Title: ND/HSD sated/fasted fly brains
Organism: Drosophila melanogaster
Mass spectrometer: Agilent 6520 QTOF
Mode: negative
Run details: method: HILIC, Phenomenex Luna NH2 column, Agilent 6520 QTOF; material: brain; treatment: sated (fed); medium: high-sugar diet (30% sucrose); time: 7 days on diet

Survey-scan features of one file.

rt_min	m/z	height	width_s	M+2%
6.13	447.133	3.5e3	41	-
6.18	213.185	4.0e3	36	-
6.26	179.055	6.8e3	67	-
6.66	343.260	5.3e3	53	-
6.68	471.112	6.9e3	49	-
6.75	199.170	1.9e4	41	-
6.75	114.056	1.2e4	60	-
6.80	639.263	5.5e3	62	-
6.83	298.150	3.9e3	51	-
6.88	297.147	2.7e4	53	-
7.56	339.229	6.4e3	19	-
7.66	213.964	5.9e3	14	-
7.70	171.139	9.3e3	18	-
7.70	208.934	2.9e3	65	-
7.90	321.099	3.2e3	12	-
8.00	185.027	2.1e4	21	7
8.16	157.123	3.6e4	12	2
8.23	221.081	3.0e4	12	-
8.28	171.011	1.5e4	12	-
8.35	207.011	5.4e3	11	-
8.45	136.936	3.0e3	86	-
8.55	143.108	9.2e3	12	-
8.60	110.976	9.0e3	11	-
8.71	207.069	9.2e3	390	-
8.73	175.042	1.4e4	340	-
8.73	267.073	4.1e3	48	-
8.75	172.957	1.7e4	157	-
8.75	232.923	4.3e3	118	-
8.76	154.947	1.1e4	150	-
8.78	599.319	3.8e3	12	-
8.83	318.097	2.7e3	33	-
8.85	597.303	8.5e3	17	-
8.86	316.116	5.1e3	38	-
8.86	171.006	3.7e3	38	-
8.86	242.079	3.5e3	34	-
9.01	816.574	6.2e3	11	21
9.03	814.560	1.3e4	11	-
9.05	812.544	7.5e3	12	-
9.06	772.548	2.7e3	11	-
9.10	595.288	1.4e4	15	-
9.11	810.523	4.8e3	12	-
9.15	593.272	6.7e3	12	-
9.16	788.541	7.1e4	13	13
9.16	808.509	1.0e4	13	-
9.16	824.482	3.4e3	14	-
9.21	786.528	2.5e5	12	-
9.23	569.272	1.1e4	15	-
9.23	806.494	9.2e3	15	-
9.25	822.466	2.9e3	15	-
9.26	784.513	2.4e5	13	-
9.33	804.478	8.7e3	16	-
9.35	782.497	2.6e5	13	-
9.35	180.066	7.5e3	27	-
9.35	182.012	3.1e3	25	-
9.36	820.451	3.3e3	16	-
9.38	760.511	3.0e4	15	-
9.41	780.482	3.1e5	13	-
9.43	758.496	5.0e4	13	-
9.43	818.438	3.8e3	18	-
9.45	802.463	1.0e4	16	-
9.46	778.466	1.6e5	11	-
9.50	756.481	4.8e4	12	-
9.50	800.448	7.9e3	12	-
9.50	816.425	2.8e3	14	-
9.51	734.494	2.7e3	12	18
9.53	754.465	1.9e4	11	-
9.55	241.084	1.5e4	12	-
9.55	732.481	5.4e3	11	-
9.55	415.049	3.1e3	9	-
9.63	730.465	2.9e3	13	-
9.88	242.176	4.5e3	14	-
10.10	249.022	4.1e3	18	-
10.10	286.977	3.9e3	16	-
10.11	271.003	1.4e4	18	-
10.13	124.007	1.3e5	21	5
10.65	145.061	5.7e4	24	-
10.66	167.043	1.2e4	25	-
10.68	313.112	5.6e3	18	-
10.70	127.051	6.4e3	23	-
10.71	146.064	4.2e3	23	-
10.71	183.017	3.1e3	25	-
11.00	136.936	3.1e3	55	-
11.03	232.924	6.3e3	35	-
11.21	116.963	3.8e3	33	-
11.23	194.939	2.8e3	39	-
11.28	188.938	4.8e3	14	-
11.38	176.983	7.9e3	22	-
11.46	328.982	3.2e3	14	-
11.48	154.061	1.5e4	16	-
11.48	214.048	9.5e3	11	-
11.48	223.019	4.0e3	10	-
11.48	142.020	3.5e3	12	-
11.48	304.937	2.9e3	11	-
11.50	246.980	4.6e3	15	-
11.50	152.938	3.3e3	14	-
11.50	232.923	2.9e3	16	-
11.50	345.014	2.8e3	11	-
11.51	256.850	3.7e3	10	-
11.53	141.016	6.3e4	12	-
11.53	59.014	1.4e4	14	-
11.53	387.023	3.0e3	9	-
11.53	198.892	2.8e3	7	-
11.60	150.928	3.0e3	6	-
11.63	980.018	4.8e5	4	4
11.63	1040.039	1.4e5	4	-
11.63	955.972	9.4e4	4	33
11.63	999.921	5.3e4	4	104
11.63	982.994	4.5e4	5	-
11.63	966.000	3.5e4	4	13
11.63	1033.987	5.0e3	4	-
11.63	996.011	5.0e3	4	-
11.63	1030.012	3.2e3	4	-
11.65	258.847	3.3e3	16	-
11.66	387.024	3.6e3	16	-
11.70	305.022	6.3e3	17	-
11.71	250.834	3.3e3	24	-
11.75	522.282	3.8e3	13	-
11.76	164.038	2.8e3	16	-
11.88	790.429	2.8e3	26	-
11.93	520.267	3.5e3	13	-
11.95	330.753	3.8e3	24	-
11.95	736.463	3.4e3	23	-
11.96	266.803	2.1e4	26	-
11.96	92.928	1.6e4	33	-
11.96	562.587	1.0e4	23	-
11.96	150.886	8.7e3	29	-
11.96	558.592	8.3e3	24	-
11.96	152.883	8.0e3	29	-
11.96	794.422	7.7e3	26	-
11.96	796.419	6.1e3	26	-
11.96	618.549	6.1e3	24	-
11.96	620.545	6.1e3	23	61
11.96	330.918	5.8e3	26	-
11.96	792.424	5.4e3	27	-
11.96	506.626	4.6e3	26	-
11.96	676.507	4.0e3	24	106
11.96	798.417	4.0e3	26	-
11.96	680.503	2.8e3	22	-
11.98	500.634	9.2e3	28	-
11.98	208.844	4.6e3	26	-
11.98	388.712	3.1e3	24	-
11.98	312.907	2.9e3	26	-
11.98	212.839	2.9e3	26	-
12.01	560.589	1.2e4	24	-
12.01	504.628	8.8e3	26	-
12.01	564.584	6.1e3	24	-
12.01	556.595	3.0e3	22	-
12.03	268.800	3.4e4	24	-
12.03	502.631	1.2e4	24	-
12.03	94.925	1.1e4	32	-
12.03	442.675	1.1e4	23	-
12.03	446.669	7.7e3	24	-
12.03	440.678	3.9e3	24	-
12.03	332.915	2.8e3	26	-
12.05	444.672	1.2e4	24	-
12.05	258.921	1.0e4	29	-
12.05	328.756	8.3e3	23	-
12.05	210.841	5.9e3	26	-
12.05	616.551	3.4e3	27	-
12.05	448.668	3.3e3	24	-
12.06	270.797	2.2e4	24	-
12.06	326.758	1.1e4	23	-
12.06	386.715	5.7e3	24	-
12.06	384.717	5.3e3	26	-
12.06	324.761	4.9e3	26	-
12.06	498.637	3.3e3	26	-
12.06	154.880	3.0e3	29	-
12.08	272.794	7.7e3	25	-
12.13	187.041	3.2e3	6	-
12.18	256.850	3.3e3	9	-
12.18	258.847	2.7e3	9	-
12.19	806.001	9.4e3	9	-
12.19	198.935	2.8e3	9	-
12.21	117.011	1.4e4	9	-
12.21	119.009	5.1e3	9	-
12.21	119.075	4.3e3	9	-
12.21	362.939	3.2e3	9	-
12.21	280.939	2.7e3	9	-
12.23	175.042	3.1e3	8	-
12.24	141.058	1.2e5	9	-
12.24	59.047	2.4e4	9	-
12.24	321.014	3.9e3	9	-
12.24	281.019	3.7e3	9	-
12.28	387.066	1.1e4	9	-
12.28	154.104	4.9e3	9	-
12.28	232.968	4.7e3	6	-
12.28	427.056	4.3e3	9	-
12.28	175.085	3.4e3	9	-
12.28	468.982	3.4e3	9	-
12.28	154.986	3.3e3	6	-
12.28	403.016	2.7e3	9	-
12.29	247.024	9.7e3	9	-
12.29	223.063	8.7e3	9	-
12.29	222.979	3.8e3	9	-
12.29	181.052	3.7e3	9	-
12.34	305.022	1.4e4	31	-
12.34	223.019	8.5e3	35	-
12.34	222.935	3.6e3	24	-
12.36	345.014	9.1e3	42	-
12.36	181.008	3.8e3	58	-
12.39	386.941	6.0e3	20	-
12.39	263.011	4.2e3	41	-
12.39	427.015	4.1e3	35	-
12.39	320.970	3.7e3	19	-
12.44	59.014	2.3e4	48	-
12.44	492.988	4.7e3	33	-
12.48	328.983	1.1e4	48	-
12.48	532.976	2.8e3	34	-
12.51	450.976	3.7e3	39	-
12.64	128.034	3.3e3	16	-
12.74	286.972	5.7e3	55	14
12.76	434.947	3.2e3	45	-
12.78	368.975	5.4e3	48	-
12.83	246.980	1.2e4	57	-
12.83	352.944	4.5e3	47	-
12.93	270.940	3.6e3	70	-
12.94	204.969	4.4e3	58	-
13.01	198.964	3.5e3	80	-
13.08	294.903	4.6e3	66	-
13.18	228.931	3.0e3	72	-
13.44	188.939	8.8e3	82	-
13.46	176.983	1.3e4	110	-
13.46	254.959	4.1e3	50	-
13.59	980.017	3.5e5	4	4
13.59	805.985	6.7e4	4	-
13.59	1040.039	6.4e4	4	-
13.59	119.036	2.3e4	4	-
13.59	982.995	1.9e4	4	-
13.59	999.919	1.9e4	4	105
13.59	955.970	1.6e4	4	33
13.59	965.999	1.4e4	4	13
13.59	705.991	7.5e3	4	-
13.59	691.974	3.6e3	4	-
13.59	880.020	2.7e3	6	-
13.66	204.913	3.0e3	88	-
13.71	175.043	6.4e3	285	-
13.71	207.069	3.0e3	341	-
13.71	122.967	2.9e3	53	-
13.79	194.939	3.4e3	118	-
13.88	131.082	2.8e3	66	-
14.09	978.988	4.6e3	13	-
14.11	173.104	7.5e3	92	-
14.28	964.970	3.7e3	15	-
14.59	337.077	1.7e4	14	5
15.69	287.050	5.2e3	11	-
15.71	154.012	1.1e4	14	-
15.71	303.024	3.5e3	11	-
15.73	132.030	8.1e4	15	-
15.74	169.986	9.2e3	15	-
15.74	115.004	4.3e3	16	-
15.84	301.065	2.8e3	15	-
15.88	184.001	1.1e4	12	11
15.88	168.027	9.4e3	13	-
15.89	146.045	8.7e4	13	1
15.89	128.035	1.2e4	13	-
15.91	540.053	1.2e4	14	7
15.93	662.101	7.4e3	14	-
15.93	331.054	3.0e3	8	-
15.99	805.986	5.3e4	4	-
15.99	1040.041	4.8e4	4	-
15.99	982.997	1.8e4	4	-
15.99	119.036	1.6e4	4	-
15.99	966.000	1.4e4	4	10
15.99	999.921	1.3e4	4	105
15.99	705.991	6.1e3	4	-
15.99	691.973	3.4e3	4	-
16.26	220.887	2.7e3	78	-
16.29	980.018	3.5e5	4	5
16.29	805.985	8.1e4	4	3
16.29	1040.038	7.6e4	4	-
16.29	119.036	2.4e4	4	-
16.29	982.994	2.1e4	4	-
16.29	999.922	2.0e4	4	95
16.29	965.998	1.5e4	4	14
16.29	955.971	1.4e4	4	34
16.29	705.990	8.1e3	4	-
16.29	691.977	5.4e3	7	-
16.29	880.020	3.0e3	5	-
16.46	132.936	3.7e3	94	-
16.91	1040.039	7.3e4	3	-
16.91	794.010	2.9e3	7	-
16.93	980.017	4.7e5	3	5
16.93	805.985	8.0e4	3	2
16.93	982.993	2.7e4	3	-
16.93	119.036	2.3e4	3	-
16.93	955.970	2.0e4	3	31
16.93	999.920	2.0e4	3	97
16.93	965.999	1.8e4	3	3
16.93	705.991	8.4e3	3	-
16.93	691.976	4.8e3	3	-
16.93	880.022	3.9e3	5	-
16.93	1030.011	3.3e3	5	-
16.93	1033.987	3.2e3	6	-
17.06	274.104	1.1e4	10	-
17.56	1040.036	9.9e3	4	-
17.73	258.038	6.7e3	11	-
17.93	173.957	3.0e3	199	-
17.94	172.958	2.7e4	284	-
17.96	136.937	5.1e3	193	-
17.98	154.947	1.8e4	198	-
18.14	234.922	4.1e3	79	-
18.16	805.987	4.9e4	4	3
18.16	1040.041	4.2e4	4	-
18.16	982.996	1.5e4	5	-
18.16	119.036	1.4e4	4	-
18.16	999.921	1.3e4	4	99
18.16	966.002	1.3e4	4	12
18.16	955.973	1.1e4	4	34
18.16	705.993	5.7e3	4	-
18.16	233.924	4.2e3	77	-
18.16	691.974	2.9e3	7	-
18.19	286.912	9.3e3	64	-
18.21	232.925	2.5e4	85	-
18.21	292.891	8.7e3	87	18
18.21	560.140	4.6e3	10	13
18.21	288.909	4.5e3	59	-
18.23	364.889	4.0e3	58	-
18.23	370.868	2.9e3	65	-
18.24	310.902	5.7e3	76	-
18.28	805.986	4.0e4	4	-
18.28	1040.039	3.5e4	4	-
18.28	982.995	1.1e4	4	-
18.39	306.077	2.3e4	20	-
18.59	208.935	4.7e3	55	-
18.71	248.973	5.5e3	9	-
18.71	351.011	2.7e3	10	-
18.73	329.030	1.9e4	9	-
18.73	291.084	1.3e4	6	-
18.73	336.898	7.0e3	46	26
18.73	396.865	6.0e3	27	22
18.73	474.842	4.7e3	16	27
18.74	258.921	3.3e3	85	-
18.78	188.056	1.1e4	9	-
18.78	261.073	3.3e3	8	-
18.79	344.006	7.9e3	9	-
18.81	980.018	3.6e5	4	5
18.81	805.985	7.7e4	4	2
18.81	1040.040	7.6e4	4	5
18.81	982.993	2.6e4	5	-
18.81	999.921	2.2e4	4	97
18.81	119.036	2.1e4	4	-
18.81	955.971	1.6e4	4	39
18.81	966.000	1.6e4	4	16
18.81	705.990	7.8e3	4	-
18.81	691.975	4.8e3	5	-
18.81	983.991	4.7e3	9	-
18.81	1030.014	2.8e3	5	-
18.84	114.020	6.7e3	12	-
18.84	156.030	5.5e3	12	-
18.86	130.051	4.9e4	12	-
18.86	196.023	7.4e3	9	-
18.86	88.041	6.1e3	12	-
18.86	211.996	3.4e3	11	-
18.88	174.041	2.7e5	12	2
18.88	371.071	4.3e3	7	-
18.98	980.017	3.2e5	4	4
18.98	805.985	6.6e4	4	2
18.98	1040.039	6.3e4	4	-
18.98	982.993	2.0e4	4	-
18.98	999.920	1.8e4	4	98
18.98	119.035	1.8e4	11	-
18.98	966.001	1.4e4	4	14
18.98	955.971	1.3e4	4	33
18.98	705.992	6.8e3	4	-
18.98	691.975	4.1e3	4	-
18.98	1033.987	3.3e3	4	-
19.11	171.018	4.2e3	9	-
19.14	498.984	3.0e3	10	-
19.19	175.049	6.2e3	8	-
19.19	136.943	4.3e3	6	-
19.28	606.076	1.4e4	9	4
19.28	291.089	6.1e3	6	-
19.29	425.081	5.7e3	9	13
19.33	396.865	4.9e3	16	24
19.34	136.939	4.1e3	10	-
19.34	366.927	3.3e3	6	-
19.36	172.959	2.8e4	19	-
19.36	154.948	1.8e4	18	-
19.36	288.950	6.1e3	6	12
19.36	136.937	4.6e3	15	-
19.36	412.308	4.1e3	13	-
19.36	173.958	2.8e3	16	-
19.38	565.048	8.3e3	9	-
19.38	474.844	3.0e3	20	-
19.39	310.903	2.7e3	12	-
19.43	805.987	5.2e4	4	3
19.43	1040.040	5.1e4	4	5
19.43	982.995	1.9e4	4	-
19.43	119.036	1.5e4	4	-
19.43	999.923	1.5e4	4	109
19.43	955.972	1.4e4	4	38
19.43	966.002	1.4e4	4	10
19.43	982.017	1.2e4	4	-
19.43	705.990	5.8e3	4	-
19.46	275.091	2.7e3	5	-
19.49	502.010	1.1e4	5	-
19.49	424.033	1.0e4	5	-
19.49	579.987	4.4e3	5	-
19.49	517.027	3.2e3	6	-
19.51	346.056	1.1e5	7	3
